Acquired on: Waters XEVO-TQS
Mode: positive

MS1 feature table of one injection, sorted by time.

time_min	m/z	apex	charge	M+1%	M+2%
15.01	782.957	4.2e6	-	-	-
15.01	783.341	4.1e6	-	-	-
15.01	798.319	3.9e6	-	-	-
15.01	783.597	3.5e6	-	-	-
15.01	798.447	3.4e6	-	-	-
15.01	783.853	3.4e6	-	-	-
15.01	756.011	3.3e6	-	-	-
15.01	756.459	3.2e6	-	-	-
15.01	721.447	3.2e6	-	-	-
15.01	756.331	3.2e6	-	-	-
15.01	784.686	3.0e6	-	-	-
15.01	756.907	3.0e6	-	-	-
15.01	721.063	2.6e6	-	-	-
15.01	721.511	2.5e6	-	-	-
15.01	721.959	2.1e6	-	-	-
15.01	721.255	1.9e6	-	-	-
15.01	361.130	1.8e6	-	-	-
15.07	783.277	4.5e6	-	-	-
15.07	809.072	3.9e6	-	-	-
15.07	783.725	3.9e6	-	-	-
15.07	756.267	3.5e6	-	-	-
15.07	756.203	2.8e6	-	-	-
15.07	757.483	2.7e6	-	-	-
15.07	722.087	1.8e6	-	-	-
15.07	799.279	1.6e6	-	-	-
15.12	781.933	5.5e6	-	-	-
15.12	783.149	5.4e6	-	-	-
15.12	798.127	5.4e6	-	-	-
15.12	784.365	5.2e6	-	-	-
15.12	783.469	5.0e6	-	-	-
15.12	808.432	4.5e6	-	-	-
15.12	784.494	4.4e6	-	-	-
15.12	809.136	4.3e6	-	-	-
15.12	809.520	4.2e6	-	-	-
15.12	781.869	4.0e6	-	-	-
15.12	784.173	4.0e6	-	-	-
15.12	783.981	3.8e6	-	-	-
15.12	756.395	3.8e6	-	-	-
15.12	783.085	3.8e6	-	-	-
15.12	809.008	3.7e6	-	-	-
15.12	811.696	3.5e6	-	-	-
15.12	811.824	3.2e6	-	-	-
15.12	756.651	2.7e6	-	-	-
15.12	770.540	2.6e6	-	-	-
15.12	755.947	2.5e6	-	-	-
15.12	756.971	2.5e6	-	-	-
15.12	756.779	2.4e6	-	-	-
15.17	797.743	6.4e6	-	-	-
15.17	823.729	6.1e6	-	-	-
15.17	798.575	4.9e6	-	-	-
15.17	784.045	4.3e6	-	-	-
15.17	782.893	4.1e6	-	-	-
15.17	797.935	4.0e6	-	-	-
15.17	797.999	4.0e6	-	-	-
15.17	826.481	3.9e6	-	-	-
15.17	798.191	3.9e6	-	-	-
15.17	808.816	3.8e6	-	-	-
15.17	811.632	3.7e6	-	-	-
15.17	807.984	3.4e6	-	-	-
15.17	783.917	3.4e6	-	-	-
15.17	811.952	3.3e6	-	-	-
15.17	809.776	3.2e6	-	-	-
15.17	764.459	2.7e6	-	-	-
15.17	807.728	2.6e6	-	-	-
15.17	769.516	2.6e6	-	-	-
15.17	755.243	2.5e6	-	-	-
15.17	770.988	2.1e6	-	-	-
15.22	823.857	6.5e6	-	-	-
15.22	822.897	6.4e6	-	-	-
15.22	797.807	6.1e6	-	-	-
15.22	825.265	6.0e6	-	-	-
15.22	810.160	5.7e6	-	-	-
15.22	784.558	5.7e6	-	-	-
15.22	811.312	5.5e6	-	-	-
15.22	808.240	5.2e6	-	-	-
15.22	810.544	5.1e6	-	-	-
15.22	798.255	4.7e6	-	-	-
15.22	811.376	4.7e6	-	-	-
15.22	808.560	4.7e6	-	-	-
15.22	783.661	4.6e6	-	-	-
15.22	821.809	4.6e6	-	-	-
15.22	798.383	4.6e6	-	-	-
15.22	783.533	4.5e6	-	-	-
15.22	797.871	4.5e6	-	-	-
15.22	784.429	4.5e6	-	-	-
15.22	810.800	4.5e6	-	-	-
15.22	784.621	4.4e6	-	-	-
15.22	808.496	4.4e6	-	-	-
15.22	798.063	4.4e6	-	-	-
15.22	784.237	4.3e6	-	-	-
15.22	784.942	4.3e6	-	-	-
15.22	808.304	4.2e6	-	-	-
15.22	782.829	4.2e6	-	-	-
15.22	811.248	4.2e6	-	-	-
15.22	785.390	4.0e6	-	-	-
15.22	811.184	4.0e6	-	-	-
15.22	798.511	3.9e6	-	-	-
15.22	783.021	3.9e6	-	-	-
15.22	764.267	3.8e6	-	-	-
15.22	810.992	3.8e6	-	-	-
15.22	784.302	3.8e6	-	-	-
15.22	811.504	3.8e6	-	-	-
15.22	810.672	3.7e6	-	-	-
15.22	781.805	3.6e6	-	-	-
15.22	812.080	3.4e6	-	-	-
15.22	784.110	3.4e6	-	-	-
15.22	808.944	3.4e6	-	-	-
15.22	808.048	3.3e6	-	-	-
15.22	785.326	3.2e6	-	-	-
15.22	764.395	3.2e6	-	-	-
15.22	757.675	3.0e6	-	-	-
15.22	764.651	2.9e6	-	-	-
15.22	764.075	2.8e6	-	-	-
15.22	798.703	2.8e6	-	-	-
15.22	784.878	2.7e6	-	-	-
15.22	754.666	2.6e6	-	-	-
15.22	812.016	2.6e6	-	-	-
15.22	799.407	2.6e6	-	-	-
15.22	770.476	2.5e6	-	-	-
15.22	826.162	2.5e6	-	-	-
15.22	785.582	2.5e6	-	-	-
15.22	799.599	2.4e6	-	-	-
15.22	799.471	2.4e6	-	-	-
15.22	769.068	2.4e6	-	-	-
15.22	786.030	2.3e6	-	-	-
15.22	757.163	2.3e6	-	-	-
15.22	771.500	2.3e6	-	-	-
15.22	799.023	2.3e6	-	-	-
15.22	768.748	2.2e6	-	-	-
15.22	799.215	2.1e6	-	-	-
15.22	754.987	2.0e6	-	-	-
15.28	795.503	6.6e6	-	-	-
15.28	795.183	6.3e6	-	-	-
15.28	821.489	6.3e6	-	-	-
15.28	821.873	6.2e6	-	-	-
15.28	795.631	5.8e6	-	-	-
15.28	795.567	5.6e6	-	-	-
15.28	823.793	5.5e6	-	-	-
15.28	794.991	5.3e6	-	-	-
15.28	795.055	5.3e6	-	-	-
15.28	825.777	5.1e6	-	-	-
15.28	795.759	5.0e6	-	-	-
15.28	811.440	4.9e6	-	-	-
15.28	810.480	4.7e6	-	-	-
15.28	810.288	4.7e6	-	-	-
15.28	810.096	4.4e6	-	-	-
15.28	811.056	4.3e6	-	-	-
15.28	808.752	4.3e6	-	-	-
15.28	767.340	4.1e6	-	-	-
15.28	763.371	3.9e6	-	-	-
15.28	808.176	3.9e6	-	-	-
15.28	764.524	3.9e6	-	-	-
15.28	784.750	3.9e6	-	-	-
15.28	820.977	3.8e6	-	-	-
15.28	785.518	3.7e6	-	-	-
15.28	767.084	3.7e6	-	-	-
15.28	784.813	3.6e6	-	-	-
15.28	754.090	3.6e6	-	-	-
15.28	769.324	3.6e6	-	-	-
15.28	769.452	3.6e6	-	-	-
15.28	754.282	3.6e6	-	-	-
15.28	769.580	3.5e6	-	-	-
15.28	764.331	3.5e6	-	-	-
15.28	763.307	3.4e6	-	-	-
15.28	769.388	3.4e6	-	-	-
15.28	798.639	3.3e6	-	-	-
15.28	825.905	3.3e6	-	-	-
15.28	762.987	3.3e6	-	-	-
15.28	808.624	3.3e6	-	-	-
15.28	781.677	3.2e6	-	-	-
15.28	826.545	3.2e6	-	-	-
15.28	754.538	3.2e6	-	-	-
15.28	766.956	3.2e6	-	-	-
15.28	785.262	3.2e6	-	-	-
15.28	764.011	3.1e6	-	-	-
15.28	809.840	3.1e6	-	-	-
15.28	779.501	3.1e6	-	-	-
15.28	785.134	3.1e6	-	-	-
15.28	794.799	3.0e6	-	-	-
15.28	785.070	2.9e6	-	-	-
15.28	820.849	2.9e6	-	-	-
15.28	754.474	2.9e6	-	-	-
15.28	769.260	2.8e6	-	-	-
15.28	769.132	2.8e6	-	-	-
15.28	780.333	2.8e6	-	-	-
15.28	785.006	2.8e6	-	-	-
15.28	768.812	2.8e6	-	-	-
15.28	754.026	2.8e6	-	-	-
15.28	768.044	2.8e6	-	-	-
15.28	826.737	2.7e6	-	-	-
15.28	767.660	2.7e6	-	-	-
15.28	766.892	2.6e6	-	-	-
15.28	783.789	2.6e6	-	-	-
15.28	766.060	2.6e6	-	-	-
15.28	769.900	2.5e6	-	-	-
15.28	798.831	2.5e6	-	-	-
15.28	740.457	2.4e6	-	-	-
15.28	771.372	2.3e6	-	-	-
15.28	769.196	2.3e6	-	-	-
15.28	756.715	2.3e6	-	-	-
